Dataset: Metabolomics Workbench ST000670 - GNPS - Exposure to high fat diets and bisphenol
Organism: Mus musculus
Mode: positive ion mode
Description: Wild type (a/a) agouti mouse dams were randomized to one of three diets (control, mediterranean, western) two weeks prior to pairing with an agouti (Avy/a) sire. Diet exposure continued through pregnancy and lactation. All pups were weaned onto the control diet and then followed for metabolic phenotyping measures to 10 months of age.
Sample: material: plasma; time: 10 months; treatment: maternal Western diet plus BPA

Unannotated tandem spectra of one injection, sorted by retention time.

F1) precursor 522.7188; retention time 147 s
104.1072:9 125.0012:9 184.0735:100 258.1095:5 339.2833:3 477.2243:4 504.3465:17 506.3531:4

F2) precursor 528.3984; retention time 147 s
104.1072:9 105.1108:6 124.9985:5 184.0735:58 185.0759:34 186.0772:42 187.0811:16 342.3067:5 449.2928:4 508.3650:19 509.3659:22 510.3707:28 525.3669:4 526.3748:100 526.7103:4

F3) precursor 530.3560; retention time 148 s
104.1077:3 184.0709:4 185.0753:4 186.0773:6 341.3035:5 427.2772:4 471.3066:37 510.3725:6 526.3748:4 527.3862:10 528.3813:100

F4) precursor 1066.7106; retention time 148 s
506.3592:8 524.3698:53 627.4688:4 1047.7333:100 1066.7100:63

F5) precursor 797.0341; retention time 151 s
184.0731:6 487.2780:24 506.3586:5 524.3696:70 525.3721:3 545.4010:39 546.3509:100 547.3530:4

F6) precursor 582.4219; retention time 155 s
184.0732:6 219.1736:8 506.3623:3 513.2944:49 524.3686:48 526.1827:9 572.3664:100 582.4209:5

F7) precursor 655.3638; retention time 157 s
337.0248:4 393.0873:4 525.1813:9 526.1846:13 581.2439:21 582.2460:48 637.3068:13 638.3078:100 639.9590:5

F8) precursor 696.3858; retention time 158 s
59.0625:13 581.2434:7 637.3051:20 659.2870:100

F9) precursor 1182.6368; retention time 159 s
487.2779:3 524.3715:43 546.3539:100 1160.6703:6 1182.6537:56

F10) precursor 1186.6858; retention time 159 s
397.1997:3 398.2051:4 531.2743:49 532.2784:74 533.2809:45 546.3528:42 548.3007:6 549.3039:10 550.3068:5 550.3875:100 638.3137:3 1182.6530:23

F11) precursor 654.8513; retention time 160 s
337.0243:9 393.0868:9 469.1179:5 525.1801:26 526.1837:9 581.2416:82 582.2465:36 637.3036:100 638.3075:99

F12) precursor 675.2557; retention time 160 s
337.0224:4 338.0276:4 394.0881:5 395.0920:4 470.1201:4 471.1216:5 526.1804:15 527.1843:28 581.2388:4 582.2439:25 583.2477:100 638.3081:3 639.3094:76 659.2881:3 675.2591:72

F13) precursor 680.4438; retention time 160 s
184.0734:8 526.1833:4 527.1886:7 581.2393:3 582.2454:6 583.2478:26 639.3098:26 675.2591:100 680.4484:26

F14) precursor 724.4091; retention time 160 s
88.0764:1 88.1134:23 581.2425:1 637.3053:3 682.3594:4 695.3576:24 722.0881:1 724.4094:100

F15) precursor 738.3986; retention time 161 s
102.0914:8 102.1279:40 525.1796:5 581.2411:25 637.3041:60 659.2841:4 695.3580:7 724.4071:100

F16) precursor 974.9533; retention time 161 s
581.2411:14 637.3046:100 638.3080:18 639.3104:11 640.3135:5 654.3310:18 655.3319:4 659.2864:60 660.2900:5 738.4135:9 974.9612:22

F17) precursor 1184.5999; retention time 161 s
397.2007:5 531.2739:100 548.2995:9 637.3036:12 659.2857:4 974.9619:4 1184.5984:46

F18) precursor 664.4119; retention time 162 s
184.0727:27 419.1796:2 553.2552:48 637.3054:2 664.4168:100

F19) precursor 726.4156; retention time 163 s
88.1125:12 89.1163:4 184.0727:8 553.2517:2 581.2423:1 637.3009:2 638.3038:2 664.4174:46 726.4146:100

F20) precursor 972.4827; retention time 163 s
581.2431:10 637.3057:100 638.3104:7 654.3322:26 972.4843:14

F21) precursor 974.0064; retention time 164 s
581.2431:17 582.2453:8 583.2495:4 637.3055:100 638.3091:74 639.3123:35 640.3132:8 654.3317:19 655.3361:20 656.3380:10 972.4833:27

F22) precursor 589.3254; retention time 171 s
59.0627:40 119.0846:3 263.1273:4 397.2003:4 411.1786:2 531.2734:34 576.3317:11 576.3998:3 589.3265:100

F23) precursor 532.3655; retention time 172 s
119.0856:100 120.0886:42 133.0643:19 134.0678:8 235.1464:3 236.1510:4 263.1274:14 264.1309:11 307.1178:6 308.1201:6 339.2895:4 357.2982:4 397.2013:6 398.2034:20 411.1777:5 412.1817:13 473.3004:17 532.3735:38

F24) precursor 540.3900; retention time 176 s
159.0801:7 160.0838:3 175.0147:2 184.0731:17 185.0766:5 186.0771:3 327.2010:2 484.1954:5 510.3925:67 522.3802:7 540.3912:100

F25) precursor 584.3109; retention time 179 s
159.0793:19 175.0133:5 231.0773:5 253.1223:4 357.0706:3 373.0976:5 483.1900:10 539.2542:100 556.2728:6 556.4319:5 584.3118:52

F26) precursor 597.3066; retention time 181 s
59.0616:14 184.0724:12 455.1324:13 521.3777:10 537.2762:9 538.3823:4 539.2546:22 539.3889:100 597.3096:93

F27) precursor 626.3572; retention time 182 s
88.1125:7 433.3672:4 557.1628:21 609.4025:5 616.1766:100 616.3118:3 626.3623:43

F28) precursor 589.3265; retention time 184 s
59.0621:54 119.0856:3 263.1266:6 397.1985:5 411.1801:4 531.2724:60 576.3308:15 589.3259:100

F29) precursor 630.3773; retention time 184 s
100.1116:13 119.0848:9 263.1255:3 307.1174:4 397.1964:5 531.2727:47 576.3295:4 589.3257:100 630.3832:89

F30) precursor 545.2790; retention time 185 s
165.0308:6 183.0409:20 184.0715:4 229.0013:40 284.2949:33 379.1053:9 435.1684:100 545.2791:34
